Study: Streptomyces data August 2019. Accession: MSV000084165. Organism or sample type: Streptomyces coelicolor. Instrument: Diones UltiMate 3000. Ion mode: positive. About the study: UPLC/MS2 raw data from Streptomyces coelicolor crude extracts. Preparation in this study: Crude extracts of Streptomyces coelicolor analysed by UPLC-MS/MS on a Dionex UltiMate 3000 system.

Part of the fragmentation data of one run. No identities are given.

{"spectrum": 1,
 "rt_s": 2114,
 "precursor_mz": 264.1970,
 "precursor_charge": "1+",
 "msms": [[134.060, 258], [148.076, 116], [189.114, 19], [246.185, 561], [264.196, 999]]}

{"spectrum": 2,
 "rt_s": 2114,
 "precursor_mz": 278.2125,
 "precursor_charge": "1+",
 "msms": [[81.071, 19], [144.113, 16], [177.840, 18], [203.936, 19], [206.957, 18], [213.923, 298], [222.049, 19], [231.933, 68], [260.201, 397], [278.211, 999]]}

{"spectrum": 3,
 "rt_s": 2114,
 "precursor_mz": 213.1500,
 "msms": [[88.077, 98], [100.050, 65], [105.034, 92], [135.044, 999], [162.115, 73]]}

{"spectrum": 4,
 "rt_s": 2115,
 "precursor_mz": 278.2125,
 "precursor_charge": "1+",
 "msms": [[63.086, 18], [169.933, 25], [209.095, 20], [213.923, 419], [231.933, 85], [258.186, 25], [260.201, 405], [278.211, 999]]}

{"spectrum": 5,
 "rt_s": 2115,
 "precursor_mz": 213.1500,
 "msms": [[88.077, 47], [108.859, 26], [135.045, 391], [184.222, 31], [213.146, 999]]}

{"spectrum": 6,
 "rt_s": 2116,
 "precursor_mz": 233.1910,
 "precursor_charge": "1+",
 "msms": [[55.055, 67], [67.055, 240], [69.071, 87], [81.071, 286], [83.086, 70], [93.070, 124], [95.086, 138], [109.102, 240], [119.086, 101], [121.102, 255], [131.086, 70], [133.101, 99], [135.117, 257], [147.117, 70], [149.096, 83], [151.112, 77], [215.180, 301], [233.190, 999]]}

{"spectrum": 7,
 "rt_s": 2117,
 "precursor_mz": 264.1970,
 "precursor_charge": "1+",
 "msms": [[132.163, 12], [134.060, 307], [143.998, 14], [148.075, 129], [189.115, 23], [246.185, 575], [264.196, 999]]}

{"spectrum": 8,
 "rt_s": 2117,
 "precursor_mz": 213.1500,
 "msms": [[51.068, 21], [76.885, 24], [88.077, 29], [109.995, 25], [119.917, 29], [131.060, 30], [135.044, 309], [210.203, 28], [213.146, 999]]}

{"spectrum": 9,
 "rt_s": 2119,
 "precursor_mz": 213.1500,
 "msms": [[55.056, 31], [88.076, 55], [105.034, 45], [129.948, 35], [135.044, 556], [176.928, 36], [213.146, 999]]}

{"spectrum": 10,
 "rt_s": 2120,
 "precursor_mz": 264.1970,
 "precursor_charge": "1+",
 "msms": [[134.060, 294], [134.139, 14], [148.075, 109], [189.114, 16], [246.185, 642], [264.196, 999]]}

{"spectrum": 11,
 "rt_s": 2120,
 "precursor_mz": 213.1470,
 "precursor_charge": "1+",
 "msms": [[72.382, 40], [73.253, 34], [113.265, 42], [135.044, 577], [163.607, 37], [213.146, 999]]}

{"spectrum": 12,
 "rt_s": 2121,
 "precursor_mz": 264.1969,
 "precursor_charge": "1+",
 "msms": [[134.060, 251], [148.076, 103], [189.115, 45], [226.777, 14], [246.185, 612], [264.196, 999]]}

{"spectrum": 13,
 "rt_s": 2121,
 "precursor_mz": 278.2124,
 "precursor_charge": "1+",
 "msms": [[55.935, 23], [64.899, 24], [81.071, 51], [213.923, 357], [231.933, 99], [242.974, 26], [247.118, 22], [260.201, 428], [278.211, 999]]}

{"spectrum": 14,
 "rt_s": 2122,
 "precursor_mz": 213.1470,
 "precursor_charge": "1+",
 "msms": [[65.006, 59], [83.022, 60], [88.076, 65], [103.848, 59], [135.044, 870], [141.029, 59], [175.802, 67], [213.145, 999]]}

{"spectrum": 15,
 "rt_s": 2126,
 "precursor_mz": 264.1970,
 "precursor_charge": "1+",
 "msms": [[134.060, 300], [148.076, 103], [176.105, 13], [189.115, 21], [246.185, 591], [264.196, 999]]}

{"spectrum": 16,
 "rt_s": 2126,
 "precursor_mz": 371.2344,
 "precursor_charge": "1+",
 "msms": [[80.900, 76], [91.058, 234], [94.030, 999], [129.055, 95], [147.065, 103], [261.185, 377], [285.012, 97], [303.014, 76], [324.037, 72]]}

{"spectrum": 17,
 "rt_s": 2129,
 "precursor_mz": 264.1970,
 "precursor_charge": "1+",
 "msms": [[134.060, 287], [148.076, 133], [162.091, 14], [189.115, 19], [246.185, 608], [264.196, 999]]}

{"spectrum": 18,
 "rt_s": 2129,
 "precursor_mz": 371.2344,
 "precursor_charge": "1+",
 "msms": [[59.979, 51], [73.048, 66], [91.058, 234], [94.029, 999], [129.055, 100], [147.066, 232], [261.185, 435], [285.010, 130]]}

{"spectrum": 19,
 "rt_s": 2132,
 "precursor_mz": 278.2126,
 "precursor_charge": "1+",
 "msms": [[81.071, 225], [104.144, 50], [105.877, 53], [107.106, 52], [123.014, 51], [169.933, 99], [188.029, 58], [195.912, 59], [213.923, 999], [231.934, 281], [260.201, 382], [278.211, 829]]}

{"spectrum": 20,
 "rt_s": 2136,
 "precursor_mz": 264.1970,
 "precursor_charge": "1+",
 "msms": [[134.060, 264], [148.076, 114], [189.116, 21], [225.045, 19], [246.186, 503], [264.196, 999]]}

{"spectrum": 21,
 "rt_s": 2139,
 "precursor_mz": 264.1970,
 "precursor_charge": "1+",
 "msms": [[134.060, 337], [148.076, 113], [240.911, 35], [246.185, 616], [264.196, 999]]}

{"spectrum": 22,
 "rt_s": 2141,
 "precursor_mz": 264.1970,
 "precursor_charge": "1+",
 "msms": [[109.876, 35], [111.865, 45], [134.060, 181], [148.076, 47], [246.185, 475], [264.196, 999]]}

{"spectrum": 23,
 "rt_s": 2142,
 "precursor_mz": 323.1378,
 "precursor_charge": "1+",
 "msms": [[70.008, 36], [263.116, 318], [323.137, 999]]}

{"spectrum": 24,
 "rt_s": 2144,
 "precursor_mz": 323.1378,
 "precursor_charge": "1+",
 "msms": [[82.110, 47], [189.093, 45], [263.116, 169], [323.136, 999]]}

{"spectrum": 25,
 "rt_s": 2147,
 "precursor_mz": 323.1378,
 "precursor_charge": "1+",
 "msms": [[61.913, 48], [89.892, 62], [263.116, 301], [323.137, 999]]}

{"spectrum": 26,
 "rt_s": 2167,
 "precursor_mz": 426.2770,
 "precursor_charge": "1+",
 "msms": [[55.070, 55], [81.951, 63], [175.086, 691], [177.067, 135], [226.227, 80], [234.186, 304], [248.201, 90], [299.851, 78], [305.699, 67], [380.271, 879], [381.255, 132], [391.239, 80], [408.265, 593], [409.247, 999]]}

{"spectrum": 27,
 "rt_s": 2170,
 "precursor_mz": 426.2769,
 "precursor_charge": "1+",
 "msms": [[175.087, 764], [177.067, 230], [234.185, 394], [363.244, 51], [366.255, 71], [380.270, 999], [381.254, 358], [408.266, 758], [409.249, 979]]}

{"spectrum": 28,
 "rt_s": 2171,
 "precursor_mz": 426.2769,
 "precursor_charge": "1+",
 "msms": [[71.042, 38], [161.070, 55], [175.087, 784], [177.066, 261], [182.130, 43], [206.190, 59], [234.186, 366], [248.200, 50], [261.125, 57], [348.160, 53], [380.269, 999], [381.254, 400], [391.237, 90], [403.742, 46], [408.266, 710], [409.249, 924]]}

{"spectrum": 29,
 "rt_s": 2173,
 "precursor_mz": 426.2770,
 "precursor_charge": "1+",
 "msms": [[79.965, 30], [123.021, 42], [161.071, 60], [175.087, 684], [177.067, 179], [234.186, 242], [349.250, 59], [380.270, 767], [381.253, 358], [391.236, 77], [394.249, 54], [408.266, 706], [409.249, 999], [426.281, 52]]}

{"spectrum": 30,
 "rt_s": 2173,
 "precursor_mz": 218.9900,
 "msms": [[67.015, 37], [83.897, 36], [108.097, 40], [126.866, 38], [154.942, 204], [159.882, 48], [172.953, 999], [190.964, 467], [208.951, 39]]}

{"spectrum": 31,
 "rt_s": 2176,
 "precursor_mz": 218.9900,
 "msms": [[62.069, 55], [114.125, 48], [127.908, 57], [154.942, 215], [172.953, 999], [181.965, 56], [190.964, 466]]}

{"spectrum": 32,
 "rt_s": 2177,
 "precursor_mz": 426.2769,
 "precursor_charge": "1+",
 "msms": [[65.986, 33], [91.006, 38], [100.890, 36], [161.072, 50], [175.087, 750], [177.067, 155], [234.185, 278], [316.227, 51], [319.992, 36], [349.250, 57], [363.241, 42], [380.269, 999], [381.255, 311], [390.295, 36], [391.238, 69], [394.247, 41], [408.265, 767], [409.248, 960]]}

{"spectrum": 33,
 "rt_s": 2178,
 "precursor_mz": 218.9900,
 "msms": [[64.067, 42], [68.909, 42], [73.950, 44], [154.942, 205], [172.953, 999], [190.963, 511]]}

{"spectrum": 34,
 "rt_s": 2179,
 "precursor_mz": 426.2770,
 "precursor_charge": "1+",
 "msms": [[81.110, 35], [156.118, 40], [161.071, 54], [175.087, 719], [176.207, 36], [177.066, 175], [234.186, 277], [243.964, 36], [248.202, 44], [349.251, 62], [363.242, 46], [380.270, 971], [380.315, 65], [381.256, 358], [391.236, 55], [408.265, 753], [409.249, 999], [426.274, 67]]}

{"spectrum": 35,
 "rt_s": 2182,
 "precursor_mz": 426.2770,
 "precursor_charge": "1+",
 "msms": [[175.087, 553], [177.066, 181], [234.186, 320], [248.202, 33], [251.809, 30], [251.968, 33], [349.251, 44], [366.256, 39], [380.270, 886], [381.254, 385], [391.239, 58], [396.018, 42], [408.265, 669], [409.249, 999], [426.279, 66]]}

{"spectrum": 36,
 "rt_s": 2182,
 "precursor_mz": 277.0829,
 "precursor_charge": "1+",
 "msms": [[53.962, 47], [60.932, 51], [217.061, 999], [230.958, 100], [253.882, 110]]}

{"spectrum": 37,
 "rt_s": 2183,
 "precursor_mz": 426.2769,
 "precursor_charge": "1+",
 "msms": [[88.070, 31], [161.072, 38], [175.087, 832], [177.066, 150], [234.186, 278], [248.200, 65], [309.366, 43], [380.269, 910], [381.253, 373], [391.237, 51], [394.247, 58], [408.265, 660], [409.249, 999]]}

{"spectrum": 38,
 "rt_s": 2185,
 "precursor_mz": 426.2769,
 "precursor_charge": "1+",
 "msms": [[71.088, 28], [117.900, 31], [175.087, 700], [177.067, 170], [206.193, 30], [234.185, 329], [248.202, 54], [276.180, 36], [332.958, 38], [349.251, 39], [366.256, 41], [380.269, 859], [380.314, 51], [381.255, 324], [391.238, 57], [408.265, 715], [409.249, 999], [426.277, 118]]}

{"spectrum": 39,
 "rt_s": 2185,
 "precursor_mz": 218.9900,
 "msms": [[64.096, 48], [69.086, 51], [70.895, 43], [154.942, 299], [172.953, 999], [173.880, 53], [190.964, 610]]}

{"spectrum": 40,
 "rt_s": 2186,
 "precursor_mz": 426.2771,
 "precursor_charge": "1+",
 "msms": [[136.820, 31], [151.062, 30], [161.070, 35], [175.087, 800], [177.066, 206], [234.185, 325], [248.201, 32], [297.292, 38], [349.252, 66], [350.310, 37], [363.246, 49], [366.253, 47], [380.270, 956], [381.253, 389], [391.233, 104], [394.250, 46], [408.265, 794], [409.249, 999]]}

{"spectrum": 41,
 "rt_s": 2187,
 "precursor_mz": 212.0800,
 "msms": [[82.491, 68], [83.801, 60], [94.317, 53], [109.035, 60], [185.071, 999], [212.082, 908]]}

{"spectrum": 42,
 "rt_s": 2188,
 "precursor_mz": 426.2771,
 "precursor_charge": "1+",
 "msms": [[133.072, 27], [161.071, 50], [175.087, 760], [177.066, 124], [234.185, 255], [248.201, 68], [316.229, 37], [349.250, 61], [363.243, 59], [366.258, 32], [380.270, 881], [381.254, 396], [391.238, 57], [394.250, 56], [408.264, 730], [409.249, 999]]}

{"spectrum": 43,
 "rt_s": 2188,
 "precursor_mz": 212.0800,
 "msms": [[59.847, 42], [63.332, 40], [76.204, 45], [84.673, 48], [111.282, 56], [139.780, 50], [185.071, 999], [212.082, 797]]}

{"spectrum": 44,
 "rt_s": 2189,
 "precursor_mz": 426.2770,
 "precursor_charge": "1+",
 "msms": [[161.071, 32], [175.087, 742], [177.066, 174], [178.896, 29], [234.185, 353], [248.202, 52], [316.230, 41], [349.253, 62], [363.244, 46], [366.253, 36], [373.155, 30], [380.270, 958], [381.253, 347], [391.239, 107], [408.265, 824], [409.249, 999], [409.299, 51], [426.278, 114]]}

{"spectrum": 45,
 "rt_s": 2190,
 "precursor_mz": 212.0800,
 "msms": [[68.067, 37], [79.047, 41], [134.854, 44], [185.071, 999], [212.082, 837]]}

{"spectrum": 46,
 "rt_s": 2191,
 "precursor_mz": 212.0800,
 "msms": [[109.020, 44], [167.060, 51], [185.071, 999], [212.082, 825]]}

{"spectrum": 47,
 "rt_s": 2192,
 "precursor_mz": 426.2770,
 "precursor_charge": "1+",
 "msms": [[70.930, 22], [124.964, 31], [128.938, 27], [161.071, 110], [175.087, 851], [177.066, 178], [234.186, 304], [248.201, 50], [257.314, 29], [349.251, 62], [363.245, 39], [380.270, 828], [381.253, 319], [391.240, 55], [408.265, 696], [409.249, 999], [409.305, 36], [426.277, 113]]}

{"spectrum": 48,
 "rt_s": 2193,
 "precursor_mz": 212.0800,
 "msms": [[101.904, 51], [116.018, 45], [123.923, 49], [151.015, 49], [185.071, 999], [212.082, 981]]}

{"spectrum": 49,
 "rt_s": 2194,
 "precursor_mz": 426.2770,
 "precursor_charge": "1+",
 "msms": [[67.992, 28], [123.988, 23], [161.072, 53], [175.087, 769], [177.066, 158], [234.185, 352], [248.201, 32], [316.227, 36], [336.919, 29], [349.251, 118], [366.252, 34], [372.890, 31], [380.270, 981], [381.254, 358], [391.239, 58], [408.266, 661], [409.249, 999], [426.277, 111]]}

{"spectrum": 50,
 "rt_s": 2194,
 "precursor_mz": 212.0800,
 "msms": [[68.067, 47], [71.182, 45], [75.404, 51], [75.717, 49], [93.800, 49], [185.071, 999], [212.082, 901]]}

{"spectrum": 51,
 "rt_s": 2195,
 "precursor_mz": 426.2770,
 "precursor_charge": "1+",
 "msms": [[155.164, 33], [161.071, 34], [175.087, 801], [177.066, 202], [234.185, 313], [248.202, 46], [349.251, 108], [365.261, 39], [366.256, 49], [380.269, 999], [381.254, 312], [389.218, 40], [391.239, 47], [394.248, 46], [408.266, 691], [409.249, 886], [409.341, 27], [426.279, 36]]}

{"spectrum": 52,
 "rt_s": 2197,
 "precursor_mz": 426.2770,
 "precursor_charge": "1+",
 "msms": [[92.991, 25], [175.087, 787], [177.066, 171], [195.166, 27], [206.191, 40], [234.185, 277], [248.202, 53], [316.228, 30], [349.251, 97], [366.254, 31], [380.269, 999], [381.254, 352], [391.238, 94], [394.251, 48], [408.264, 617], [409.249, 863], [412.493, 27], [426.280, 55]]}

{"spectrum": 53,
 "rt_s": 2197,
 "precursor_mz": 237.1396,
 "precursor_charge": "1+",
 "msms": [[55.935, 41], [78.913, 20], [169.933, 47], [172.952, 100], [183.942, 23], [203.940, 28], [213.923, 243], [213.941, 65], [237.139, 999]]}

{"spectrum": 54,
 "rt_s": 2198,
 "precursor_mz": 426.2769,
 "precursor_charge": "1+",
 "msms": [[84.058, 21], [161.071, 49], [175.087, 751], [177.067, 153], [183.970, 22], [234.185, 336], [248.202, 33], [349.251, 53], [366.255, 97], [380.270, 999], [381.254, 281], [391.239, 40], [408.265, 605], [409.248, 890], [409.298, 42], [426.283, 76]]}

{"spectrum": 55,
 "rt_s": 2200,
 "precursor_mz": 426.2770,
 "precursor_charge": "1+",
 "msms": [[63.010, 21], [169.039, 24], [175.087, 672], [177.066, 170], [178.123, 39], [206.190, 39], [234.185, 281], [248.200, 41], [363.243, 39], [365.260, 39], [380.270, 868], [381.252, 308], [386.988, 32], [391.240, 91], [408.266, 633], [409.249, 999], [426.280, 35]]}

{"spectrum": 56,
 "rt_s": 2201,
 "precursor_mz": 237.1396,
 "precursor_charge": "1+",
 "msms": [[55.936, 29], [137.142, 37], [154.941, 47], [169.933, 79], [172.953, 137], [190.962, 47], [201.922, 40], [213.923, 340], [213.942, 124], [217.824, 40], [231.933, 56], [237.139, 999]]}

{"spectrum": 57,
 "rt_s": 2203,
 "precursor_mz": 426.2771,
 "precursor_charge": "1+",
 "msms": [[70.055, 23], [161.073, 28], [175.087, 769], [177.067, 191], [234.186, 308], [248.200, 50], [250.218, 26], [267.856, 24], [349.253, 99], [366.251, 46], [380.270, 869], [381.254, 336], [391.237, 59], [408.266, 657], [409.249, 999], [426.282, 77]]}

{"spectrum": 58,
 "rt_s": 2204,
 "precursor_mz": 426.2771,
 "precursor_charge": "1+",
 "msms": [[121.116, 28], [161.071, 62], [175.087, 765], [177.066, 180], [234.185, 306], [316.227, 45], [349.252, 52], [363.114, 31], [363.244, 40], [366.255, 35], [380.270, 975], [381.253, 353], [394.250, 47], [408.265, 758], [409.249, 999]]}

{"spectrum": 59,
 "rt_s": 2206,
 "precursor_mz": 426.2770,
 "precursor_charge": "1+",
 "msms": [[161.071, 56], [175.087, 719], [177.067, 153], [234.186, 283], [248.199, 34], [303.948, 36], [316.229, 44], [346.775, 46], [349.252, 43], [366.253, 60], [379.081, 32], [380.269, 994], [381.254, 368], [391.239, 139], [394.250, 48], [408.265, 754], [409.248, 999], [426.276, 44]]}

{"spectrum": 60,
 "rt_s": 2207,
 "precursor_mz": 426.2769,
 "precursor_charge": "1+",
 "msms": [[161.072, 50], [175.087, 873], [177.067, 186], [234.185, 328], [248.202, 48], [268.207, 34], [316.228, 43], [334.064, 34], [349.250, 51], [366.253, 41], [380.269, 916], [380.314, 47], [381.254, 323], [391.239, 57], [394.249, 46], [408.267, 731], [409.249, 999], [409.299, 54]]}

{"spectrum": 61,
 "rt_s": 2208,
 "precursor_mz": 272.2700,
 "msms": [[57.071, 91], [69.071, 25], [71.086, 48], [103.076, 79], [136.120, 21], [174.139, 22], [190.183, 22], [192.911, 26], [211.086, 30], [212.090, 200], [229.098, 36], [230.101, 341], [238.916, 30], [240.085, 35], [248.902, 25], [257.091, 50], [258.095, 999], [272.266, 294]]}

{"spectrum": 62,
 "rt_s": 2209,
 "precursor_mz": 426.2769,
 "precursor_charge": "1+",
 "msms": [[144.932, 31], [175.087, 798], [177.066, 144], [208.934, 33], [234.186, 274], [248.203, 59], [380.269, 893], [381.251, 299], [391.240, 73], [408.266, 596], [409.248, 999], [426.279, 63]]}

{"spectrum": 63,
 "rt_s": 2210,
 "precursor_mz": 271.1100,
 "msms": [[55.055, 24], [57.071, 65], [69.071, 31], [71.086, 46], [83.086, 24], [85.102, 23], [97.102, 22], [103.076, 57], [117.091, 25], [211.087, 254], [229.097, 410], [239.081, 54], [253.098, 27], [257.092, 999], [271.108, 258]]}

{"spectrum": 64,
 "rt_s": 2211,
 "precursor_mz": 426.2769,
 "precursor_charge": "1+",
 "msms": [[79.098, 32], [161.071, 42], [175.087, 658], [177.066, 173], [210.146, 38], [234.185, 277], [349.251, 129], [365.262, 40], [380.270, 832], [381.253, 300], [391.240, 42], [408.266, 614], [409.250, 999]]}

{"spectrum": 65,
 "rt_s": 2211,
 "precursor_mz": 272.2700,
 "msms": [[55.055, 21], [57.071, 78], [103.076, 34], [211.088, 23], [212.090, 222], [220.906, 29], [229.098, 57], [230.100, 358], [240.085, 84], [257.091, 110], [258.095, 999], [272.267, 184]]}

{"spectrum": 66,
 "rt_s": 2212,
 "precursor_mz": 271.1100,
 "msms": [[57.070, 57], [69.071, 27], [71.087, 33], [83.086, 23], [103.076, 48], [117.091, 25], [211.087, 236], [229.097, 412], [239.081, 57], [253.098, 23], [257.092, 999], [271.108, 269]]}

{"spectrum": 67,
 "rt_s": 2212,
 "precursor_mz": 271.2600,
 "msms": [[57.071, 83], [69.071, 36], [71.087, 42], [83.086, 27], [85.102, 27], [97.102, 21], [103.076, 53], [117.092, 31], [211.087, 250], [229.097, 435], [239.081, 65], [253.097, 23], [257.092, 999], [271.263, 145]]}

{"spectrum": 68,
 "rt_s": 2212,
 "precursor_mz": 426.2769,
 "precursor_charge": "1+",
 "msms": [[117.878, 36], [127.851, 31], [161.071, 75], [168.097, 37], [175.087, 785], [177.067, 143], [231.161, 40], [234.185, 288], [349.251, 52], [365.257, 57], [366.254, 42], [380.270, 999], [381.255, 315], [391.236, 74], [394.252, 37], [408.266, 722], [409.249, 925], [419.383, 41]]}

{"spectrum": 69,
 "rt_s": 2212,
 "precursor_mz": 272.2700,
 "msms": [[57.071, 65], [71.087, 27], [103.076, 71], [211.087, 28], [212.090, 230], [229.098, 61], [230.101, 364], [230.123, 24], [240.085, 95], [257.093, 70], [258.095, 999], [272.267, 186]]}

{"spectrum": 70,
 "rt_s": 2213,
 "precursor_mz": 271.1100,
 "msms": [[57.071, 60], [69.071, 23], [71.086, 37], [83.087, 26], [103.076, 64], [117.092, 30], [211.087, 238], [229.097, 397], [239.081, 57], [253.097, 25], [257.092, 999], [271.108, 272]]}

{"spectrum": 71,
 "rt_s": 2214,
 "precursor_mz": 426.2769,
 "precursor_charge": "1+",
 "msms": [[56.962, 33], [175.087, 793], [177.066, 220], [178.121, 41], [188.864, 47], [234.185, 327], [269.191, 41], [349.249, 59], [366.249, 49], [380.269, 999], [381.253, 358], [408.266, 708], [409.199, 59], [409.249, 978], [414.025, 48]]}

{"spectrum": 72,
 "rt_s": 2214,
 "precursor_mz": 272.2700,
 "msms": [[57.071, 80], [71.087, 29], [103.076, 57], [117.092, 31], [211.088, 21], [212.090, 181], [229.097, 47], [230.101, 374], [240.086, 60], [254.100, 23], [257.093, 69], [258.095, 999], [272.267, 227]]}

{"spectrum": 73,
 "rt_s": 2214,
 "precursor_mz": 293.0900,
 "msms": [[61.036, 49], [88.915, 56], [108.111, 52], [247.217, 134], [293.089, 999]]}

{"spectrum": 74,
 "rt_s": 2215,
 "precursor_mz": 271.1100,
 "msms": [[57.071, 62], [69.071, 31], [71.087, 36], [83.086, 32], [103.076, 51], [117.091, 26], [211.087, 240], [229.097, 407], [239.081, 58], [253.098, 26], [257.092, 999], [271.108, 258]]}
